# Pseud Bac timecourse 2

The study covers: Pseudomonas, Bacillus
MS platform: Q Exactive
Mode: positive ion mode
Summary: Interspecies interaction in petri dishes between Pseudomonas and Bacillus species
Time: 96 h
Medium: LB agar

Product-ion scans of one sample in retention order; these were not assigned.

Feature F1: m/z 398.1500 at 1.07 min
large (above 40% of base peak): 285.0677 398.1529
medium (10-40%): 170.0423 221.0897 283.1264 334.1737
small (below 10%): 124.0372 152.0320 154.0833 156.0269 203.0785 240.0465 267.0523 267.0768 268.0417 269.1092 307.1487

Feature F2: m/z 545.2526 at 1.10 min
large (above 40% of base peak): 230.1138
medium (10-40%): 86.0966 213.0870
small (below 10%): 133.0609 215.1394

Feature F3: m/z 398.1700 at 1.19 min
large (above 40% of base peak): 221.0897 334.1737 398.1699
medium (10-40%): 170.0427 267.0792 283.1264 285.0692 285.0925 307.1500
small (below 10%): 124.0370 188.0350 203.0792 251.1367

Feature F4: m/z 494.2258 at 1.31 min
large (above 40% of base peak): 248.1006 395.1539 494.2263
medium (10-40%): 266.1115 476.2104
small (below 10%): 230.0903 331.1623 334.1392 349.1513 359.1346 377.1468 405.1768 477.1577

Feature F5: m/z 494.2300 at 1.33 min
large (above 40% of base peak): 395.1540 494.2244
medium (10-40%): 248.1007 377.1416 476.2120
small (below 10%): 230.0923 266.1115 359.1352 362.1328 378.1278 405.1772 477.1574

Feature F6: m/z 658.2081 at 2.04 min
large (above 40% of base peak): 380.1256
medium (10-40%): 138.0527 283.0723
small (below 10%): 265.0635

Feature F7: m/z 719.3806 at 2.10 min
large (above 40% of base peak): 263.1391 360.1929
medium (10-40%): 217.1339 229.1548 245.1285
small (below 10%): 104.0530 116.0706

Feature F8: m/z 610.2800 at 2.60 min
large (above 40% of base peak): 511.2164 610.2849
medium (10-40%): 382.1743
small (below 10%): 267.0951 285.1208 465.2115 493.2043

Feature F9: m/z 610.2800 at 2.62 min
large (above 40% of base peak): 511.2163 610.2841
medium (10-40%): 382.1740
small (below 10%): 285.1208 465.2089 493.2056

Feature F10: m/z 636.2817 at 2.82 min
large (above 40% of base peak): 523.2018 636.2859
medium (10-40%): 233.1287 261.1226 348.1534 376.1485 394.1582 590.2258
small (below 10%): 120.0809 152.0320 170.0426 219.1103 247.1060 265.1159 376.1887 477.1950 505.1904 568.2440 608.2386

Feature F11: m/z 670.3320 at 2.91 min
large (above 40% of base peak): 229.1549
medium (10-40%): 120.0813 414.1902
small (below 10%): 127.0875 155.0828 183.1501 200.0825 207.0903 227.1183 235.0840 250.0953 283.1094 354.1569 442.1868 559.4711 610.2968

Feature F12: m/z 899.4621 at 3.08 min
large (above 40% of base peak): 855.4348 899.4642
medium (10-40%): 347.2069 404.1553 503.2243
small (below 10%): 446.2734

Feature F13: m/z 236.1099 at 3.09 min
large (above 40% of base peak): 120.0808 166.0864
medium (10-40%): 159.0653

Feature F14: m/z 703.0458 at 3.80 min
large (above 40% of base peak): 325.0675
medium (10-40%): 128.0528 172.0427 190.0319
small (below 10%): 146.0273

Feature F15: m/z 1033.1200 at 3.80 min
large (above 40% of base peak): 384.9967 403.0077 709.0595
medium (10-40%): 347.0497
small (below 10%): 98.0465 107.0455 125.1098 184.8495 218.2652 246.0027 351.0091 352.0179 367.9398 458.4697 775.7274 885.8590

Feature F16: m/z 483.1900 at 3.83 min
large (above 40% of base peak): 219.0177 237.0278
medium (10-40%): 437.1843 455.1975 483.1898
small (below 10%): 84.0409 86.0108 98.9757 128.9868 177.0081 201.0083 296.3419

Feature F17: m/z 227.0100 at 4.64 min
large (above 40% of base peak): 156.0683 191.0372 227.0140
medium (10-40%): 90.9767 192.0449
small (below 10%): 164.0263

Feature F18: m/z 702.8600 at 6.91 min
large (above 40% of base peak): 158.9642 226.9518
medium (10-40%): 90.9767 362.9276

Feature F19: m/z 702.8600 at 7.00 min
large (above 40% of base peak): 158.9641 226.9518
medium (10-40%): 90.9767 362.9270
small (below 10%): 430.9139

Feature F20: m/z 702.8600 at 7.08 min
large (above 40% of base peak): 158.9642 226.9517
medium (10-40%): 90.9767 362.9264
small (below 10%): 227.2008 430.9140

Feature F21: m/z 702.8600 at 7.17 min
large (above 40% of base peak): 158.9642 226.9518
medium (10-40%): 90.9768 362.9255
small (below 10%): 227.2010 294.9389 430.9126

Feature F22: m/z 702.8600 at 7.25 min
large (above 40% of base peak): 90.9767 158.9643 226.9518
medium (10-40%): 362.9260
small (below 10%): 294.9383 430.9140

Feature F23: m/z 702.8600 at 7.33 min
large (above 40% of base peak): 158.9641 226.9518
medium (10-40%): 90.9767 362.9258
small (below 10%): 227.2009 294.9390 430.9121

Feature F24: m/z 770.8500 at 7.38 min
large (above 40% of base peak): 158.9643 226.9517
medium (10-40%): 90.9766 362.9269
small (below 10%): 430.9138

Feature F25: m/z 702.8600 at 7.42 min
large (above 40% of base peak): 158.9642 226.9517
medium (10-40%): 90.9767 362.9272
small (below 10%): 294.9382 430.9150

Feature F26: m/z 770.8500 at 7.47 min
large (above 40% of base peak): 158.9642 226.9518
medium (10-40%): 90.9767 362.9256
small (below 10%): 430.9120

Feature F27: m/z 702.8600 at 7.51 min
large (above 40% of base peak): 90.9767 158.9642 226.9518
medium (10-40%): 362.9269
small (below 10%): 227.2011 294.9400 430.9138

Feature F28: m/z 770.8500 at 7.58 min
large (above 40% of base peak): 158.9642 226.9517
medium (10-40%): 90.9767 362.9279
small (below 10%): 430.9146

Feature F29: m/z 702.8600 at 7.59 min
large (above 40% of base peak): 158.9643 226.9518
medium (10-40%): 90.9767 362.9268
small (below 10%): 294.9388 430.9124

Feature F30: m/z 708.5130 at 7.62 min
large (above 40% of base peak): 439.2045 495.2657 551.3282 607.3916 663.4535
medium (10-40%): 200.9522 327.0791 383.1407

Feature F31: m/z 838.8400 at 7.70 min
large (above 40% of base peak): 158.9642 226.9517
medium (10-40%): 90.9767 362.9265 430.9140
small (below 10%): 294.9388

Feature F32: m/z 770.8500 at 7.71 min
large (above 40% of base peak): 158.9642 226.9517
medium (10-40%): 90.9767 362.9266 430.9138
small (below 10%): 294.9385

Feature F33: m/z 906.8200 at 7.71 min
large (above 40% of base peak): 158.9642 226.9517
medium (10-40%): 90.9767 362.9267 430.9137

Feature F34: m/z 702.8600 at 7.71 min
large (above 40% of base peak): 158.9642 226.9517
medium (10-40%): 90.9767 362.9266
small (below 10%): 294.9384 430.9140
